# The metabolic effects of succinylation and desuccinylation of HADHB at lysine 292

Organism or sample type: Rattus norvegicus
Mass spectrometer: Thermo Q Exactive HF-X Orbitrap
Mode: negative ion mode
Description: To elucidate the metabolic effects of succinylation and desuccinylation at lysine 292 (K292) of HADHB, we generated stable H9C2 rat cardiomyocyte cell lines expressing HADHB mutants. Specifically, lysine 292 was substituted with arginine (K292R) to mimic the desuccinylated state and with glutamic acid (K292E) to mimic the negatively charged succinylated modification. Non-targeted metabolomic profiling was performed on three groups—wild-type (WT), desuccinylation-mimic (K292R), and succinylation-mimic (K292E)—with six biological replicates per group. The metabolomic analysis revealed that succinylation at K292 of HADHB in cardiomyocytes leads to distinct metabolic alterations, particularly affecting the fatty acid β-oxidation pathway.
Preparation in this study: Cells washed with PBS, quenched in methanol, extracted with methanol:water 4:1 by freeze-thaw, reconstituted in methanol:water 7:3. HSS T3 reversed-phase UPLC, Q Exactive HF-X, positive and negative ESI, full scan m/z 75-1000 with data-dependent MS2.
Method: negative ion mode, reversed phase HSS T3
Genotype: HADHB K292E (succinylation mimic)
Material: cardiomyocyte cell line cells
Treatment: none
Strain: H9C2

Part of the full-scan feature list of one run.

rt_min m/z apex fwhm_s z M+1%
6.75 307.121 7.2e5 6 - -
6.75 139.075 6.8e5 6 - -
6.75 467.063 6.5e5 6 - -
6.75 155.001 6.0e5 7 - -
6.75 247.217 5.4e5 4 - -
6.75 551.298 5.2e5 5 - -
6.75 100.003 4.1e5 6 - -
6.76 582.518 3.6e6 5 - -
6.76 510.496 3.0e6 7 - -
6.76 591.464 2.0e6 5 - -
6.76 511.500 2.0e6 5 - -
6.76 509.491 1.8e6 4 - -
6.76 113.023 8.6e5 23 - -
6.76 508.483 6.6e5 3 - -
6.76 89.027 5.8e5 3 - -
6.76 156.990 5.8e5 7 - -
6.78 724.529 2.4e6 3 - -
6.78 171.066 1.1e6 13 - -
6.78 561.491 9.0e5 3 - -
6.78 559.483 8.7e5 4 - -
6.78 581.515 7.8e5 4 - -
6.78 727.543 7.1e5 4 - -
6.78 460.283 6.9e5 4 - -
6.78 351.184 6.7e5 5 - -
6.78 159.066 6.6e5 4 - -
6.78 151.025 6.0e5 7 - -
6.78 125.023 5.9e5 5 - -
6.78 763.522 5.8e5 4 - -
6.79 353.109 1.8e6 4 - -
6.79 383.207 1.7e6 4 - -
6.79 252.081 1.4e6 3 - -
6.79 560.486 1.0e6 4 - -
6.80 502.294 4.4e6 7 1 29
6.80 239.068 3.1e6 3 - -
6.80 766.539 2.7e6 12 1 51
6.80 530.301 2.2e6 7 - -
6.80 449.042 1.8e6 5 - -
6.80 568.265 1.7e6 18 - -
6.80 279.091 9.9e5 4 - -
6.80 323.186 7.6e5 4 - -
6.80 371.119 7.2e5 4 - -
6.80 112.998 6.1e5 4 - -
6.80 135.044 5.5e5 6 - -
6.81 431.031 3.5e6 10 1 35
6.81 197.154 3.3e6 13 - -
6.81 87.044 1.4e6 4 - -
6.81 337.132 1.4e6 6 - -
6.81 365.267 1.3e6 9 - -
6.81 225.007 1.3e6 16 - -
6.81 209.154 1.0e6 13 - -
6.81 226.996 1.0e6 6 - -
6.81 543.082 1.0e6 8 - -
6.81 302.015 9.4e5 11 - -
6.81 367.357 7.8e5 9 - -
6.81 197.020 5.5e5 7 - -
6.81 160.936 4.9e5 4 - -
6.83 233.190 5.8e6 4 - -
6.83 301.016 4.7e6 11 - -
6.83 389.207 2.7e6 4 - -
6.83 544.265 2.5e6 16 - -
6.83 343.285 1.8e6 10 - -
6.83 437.266 1.6e6 7 - -
6.83 449.046 1.5e6 12 - -
6.83 187.097 1.0e6 19 - -
6.83 475.287 8.9e5 7 - -
6.83 85.028 6.5e5 25 - -
6.84 215.164 4.4e6 5 - -
6.84 567.532 2.2e6 7 - -
6.84 205.123 1.6e6 4 - -
6.84 220.170 1.6e6 4 - -
6.84 448.282 1.2e6 4 - -
6.84 78.958 1.2e6 11 - -
6.84 570.277 8.8e5 7 - -
6.84 529.026 6.6e5 5 - -
6.85 541.083 3.3e6 10 1 46
6.85 241.038 3.2e6 5 - -
6.85 393.335 2.0e6 7 1 41
6.85 505.426 1.6e6 3 - -
6.85 499.071 1.4e6 11 - -
6.85 570.285 1.2e6 14 - -
6.85 719.489 8.6e5 7 - -
6.85 319.242 7.2e5 6 - -
6.85 253.181 6.8e5 18 - -
6.85 89.027 6.7e5 8 - -
6.86 165.040 3.7e6 12 - -
6.86 372.066 1.6e6 7 - -
6.86 149.009 1.4e6 9 - -
6.86 167.019 1.4e6 4 - -
6.86 471.438 1.4e6 4 - -
6.86 520.267 1.3e6 7 - -
6.86 314.938 1.1e6 28 - -
6.86 435.001 1.1e6 8 - -
6.88 510.997 1.6e6 13 - -
6.88 211.170 1.4e6 17 - -
6.88 501.069 1.1e6 4 - -
6.89 371.064 3.3e6 8 - -
6.89 259.191 2.3e6 4 - -
6.90 293.213 5.4e6 7 1 22
6.90 247.170 4.7e6 4 - -
6.90 297.279 2.8e6 12 - -
